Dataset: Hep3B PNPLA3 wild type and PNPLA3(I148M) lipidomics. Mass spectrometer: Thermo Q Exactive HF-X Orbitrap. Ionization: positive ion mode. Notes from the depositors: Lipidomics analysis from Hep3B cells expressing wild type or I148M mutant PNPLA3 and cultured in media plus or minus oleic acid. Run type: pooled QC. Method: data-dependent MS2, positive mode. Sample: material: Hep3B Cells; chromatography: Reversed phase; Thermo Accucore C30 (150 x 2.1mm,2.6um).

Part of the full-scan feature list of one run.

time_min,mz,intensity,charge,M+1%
12.04,930.6047,4.7e5,-,-
12.04,717.5599,2.9e5,-,-
12.04,913.5782,2.2e5,-,-
12.04,1562.1098,1.7e5,-,-
12.04,934.6353,1.7e5,-,-
12.05,822.5997,1.7e6,-,-
12.05,911.5610,2.1e5,-,-
12.05,1559.0872,1.9e5,-,-
12.06,740.5213,5.4e5,1,50
12.06,666.6010,2.3e5,-,-
12.07,627.5339,2.4e6,1,46
12.07,792.5898,9.6e5,1,54
12.07,652.5371,2.9e5,-,-
12.08,794.5598,1.1e6,1,35
12.08,1537.0971,3.1e5,-,-
12.09,797.5874,2.5e6,-,-
12.09,589.5185,9.4e5,1,44
12.09,823.6028,9.3e5,1,30
12.09,774.8118,1.9e5,-,-
12.10,762.3675,1.9e5,-,-
12.10,716.5576,5.8e5,-,-
12.10,790.5368,3.9e5,1,49
12.11,731.5409,2.7e6,-,-
12.12,713.6548,3.7e5,-,-
12.12,695.6440,2.2e5,-,-
12.13,724.5271,1.8e6,1,45
12.13,684.2022,1.1e6,1,60
12.14,384.3255,1.8e5,1,35
12.15,758.7128,6.2e5,1,44
12.15,274.2737,2.8e5,-,-
12.16,780.5525,2.7e6,1,56
12.16,730.6819,8.0e5,-,-
12.16,668.6164,3.3e5,-,-
12.17,613.5184,1.5e6,1,39
12.17,264.2682,1.3e6,1,21
12.17,282.2787,2.5e5,1,25
12.17,560.5008,1.7e6,1,38
12.17,1098.0128,6.2e5,1,84
12.17,583.5787,4.7e5,1,56
12.17,714.6583,1.8e5,-,-
12.18,502.4977,9.6e5,1,36
12.18,582.5562,4.0e5,1,17
12.18,774.7065,3.6e5,1,58
12.18,639.5341,2.7e5,1,50
12.19,750.5429,1.9e6,1,53
12.19,747.6778,5.5e5,-,-
12.19,611.6080,2.5e5,1,40
12.21,864.5743,2.1e5,1,42
12.23,591.5343,3.4e5,1,47
12.24,776.5434,7.9e5,1,46
12.25,641.5495,3.1e5,1,59
12.25,886.6316,2.2e5,1,66
12.28,918.6062,2.5e5,-,-
12.29,838.5583,1.1e6,1,58
12.33,746.6746,1.0e6,-,-
12.35,844.5843,2.6e5,1,55
12.36,723.6014,2.4e5,-,-
12.40,745.6573,1.7e5,-,-
12.42,767.5412,5.6e5,-,-
12.42,740.5221,3.0e5,-,-
12.42,625.5184,2.1e5,-,-
12.42,790.5372,2.0e5,-,-
12.44,731.6844,4.5e5,1,27
12.45,665.5976,5.5e5,-,-
12.45,856.5810,5.2e5,1,43
12.46,794.6055,1.6e6,1,52
12.46,604.5373,2.1e5,-,-
12.47,768.5895,8.8e5,1,55
12.48,858.5967,3.3e5,-,-
12.48,227.0700,2.3e5,-,-
12.48,758.6260,2.7e5,-,-
12.48,725.8616,2.5e5,-,-
12.49,655.5650,1.2e6,1,45
12.49,718.5736,1.0e6,1,45
12.49,1568.1594,9.7e5,1,109
12.49,1465.1677,5.4e5,-,-
12.49,915.5930,4.5e5,1,66
12.50,932.6213,1.0e6,1,61
12.50,546.5240,1.0e6,-,-
12.50,1466.1721,8.1e5,-,-
12.50,772.5230,5.1e5,-,-
12.50,1507.1461,4.7e5,-,-
12.51,1570.1738,1.8e6,1,61
12.51,1503.1155,1.2e6,-,-
12.51,1544.1590,9.5e5,1,71
12.51,1518.1389,8.9e5,1,88
12.51,564.5344,5.5e5,-,-
12.51,1477.1030,5.4e5,-,-
12.51,1516.1273,5.4e5,-,-
12.51,744.5879,4.4e5,-,-
12.51,741.4305,1.8e6,-,-
12.51,1594.1767,1.1e6,1,106
12.51,1491.1839,9.9e5,-,-
12.51,734.2010,7.0e5,-,-
12.51,601.5182,6.4e5,-,-
12.52,760.4568,1.3e6,-,-
12.52,214.6001,1.2e6,-,-
12.52,653.5489,7.7e5,-,-
12.53,728.7818,2.5e6,1,65
12.53,1504.1208,6.2e5,1,77
12.53,1517.1316,6.0e5,-,-
12.53,632.5243,4.6e5,-,-
12.54,795.5682,2.8e6,-,-
12.54,1502.1148,1.5e6,-,-
12.54,1492.1873,9.5e5,-,-
12.54,1874.4398,7.5e5,2,113
12.55,906.6053,2.1e6,1,58
12.55,1887.4447,1.4e6,-,-
12.56,1532.1554,1.1e6,-,-
12.56,770.5598,8.9e5,-,-
12.56,677.5502,6.1e5,-,-
12.57,1888.4441,1.8e6,-,-
12.57,1887.9486,1.7e6,1,70
12.57,1649.1558,1.3e6,1,98
12.57,760.2186,1.2e6,-,-
12.57,889.5788,1.1e6,-,-
12.57,730.5372,6.7e5,-,-
12.58,760.9673,2.6e6,-,-
12.58,214.5969,2.5e6,-,-
12.58,1917.4411,1.2e6,-,-
12.58,1531.1423,7.0e5,-,-
12.59,1528.1296,2.4e6,1,90
12.59,760.1802,1.9e6,-,-
12.59,765.5983,7.4e5,-,-
12.59,1503.9851,6.7e5,-,-
12.60,1899.9503,1.4e6,2,179
12.60,761.4361,1.0e6,-,-
12.61,1556.1477,1.5e6,-,-
12.61,1914.9598,8.8e5,-,-
12.61,772.9961,7.8e5,-,-
12.62,1917.9457,1.5e6,-,-
12.62,1527.1174,1.1e6,-,-
12.62,1913.4592,1.8e6,-,-
12.62,1538.6371,8.4e5,-,-
12.63,1929.9513,1.2e6,-,-
12.63,1542.1435,8.1e5,-,-
12.64,302.7947,2.1e6,-,-
12.64,760.4103,1.7e6,3,121
12.64,756.4773,1.7e6,-,-
12.64,1916.4387,1.3e6,2,155
12.64,1929.4452,1.2e6,-,-
12.64,798.5402,1.1e6,-,-
12.64,1585.1004,7.1e5,-,-
12.65,768.7783,1.8e6,-,-
12.65,1913.9616,1.7e6,-,-
12.65,760.9859,1.6e6,-,-
12.65,761.2046,1.0e6,-,-
12.65,765.5986,9.5e5,-,-
12.65,1502.9975,7.4e5,-,-
12.65,551.5033,6.6e5,-,-
12.66,760.7125,2.6e6,-,-
12.66,302.7999,1.5e6,-,-
12.66,1526.1119,9.3e5,-,-
12.66,760.4332,2.5e6,-,-
12.66,1930.4451,1.0e6,-,-
12.66,1584.1012,9.2e5,-,-
12.68,1914.4630,1.6e6,-,-
12.68,1926.9679,1.5e6,-,-
12.68,1926.4671,1.4e6,1,116
12.68,1544.1565,8.2e5,1,135
12.69,302.7905,2.5e6,-,-
12.69,692.5218,2.4e6,-,-
12.69,1939.4761,7.3e5,-,-
12.70,1452.0999,7.8e5,-,-
12.70,910.6457,7.9e5,-,-
12.70,1600.1535,7.0e5,-,-
12.71,760.4559,1.7e6,-,-
12.71,1939.9742,9.5e5,-,-
12.72,214.5972,2.0e6,-,-
12.72,693.5251,1.0e6,-,-
12.73,760.7370,1.1e6,-,-
12.73,1906.4480,7.7e5,-,-
12.73,841.5778,1.3e6,-,-
12.74,787.5178,2.9e6,1,28
12.74,1544.1513,1.2e6,-,-
12.74,1568.1584,9.3e5,1,71
12.74,908.6216,6.4e5,-,-
12.75,302.7941,2.3e6,-,-
12.75,1651.1714,6.7e5,-,-
12.76,782.1796,1.2e6,-,-
12.76,1481.1252,1.2e6,-,-
12.76,786.1783,1.1e6,-,-
12.76,1918.4552,9.7e5,2,151
12.76,1606.1777,6.7e5,-,-
12.77,840.5738,2.5e6,-,-
12.77,787.4940,1.1e6,-,-
12.77,795.1129,1.1e6,-,-
12.77,1626.1650,9.6e5,-,-
12.77,760.2141,6.5e5,-,-
12.77,1652.1747,7.4e5,1,76
12.79,787.0092,1.2e6,-,-
12.79,1897.9302,1.1e6,-,-
12.80,882.6059,2.2e6,1,60
12.80,814.5587,1.6e6,-,-
12.80,786.7582,1.0e6,-,-
12.80,1863.3922,4.2e5,-,-
12.80,865.5783,1.1e6,-,-
12.81,786.1982,1.1e6,-,-
12.81,1910.9366,8.4e5,-,-
12.81,822.5914,8.3e5,-,-
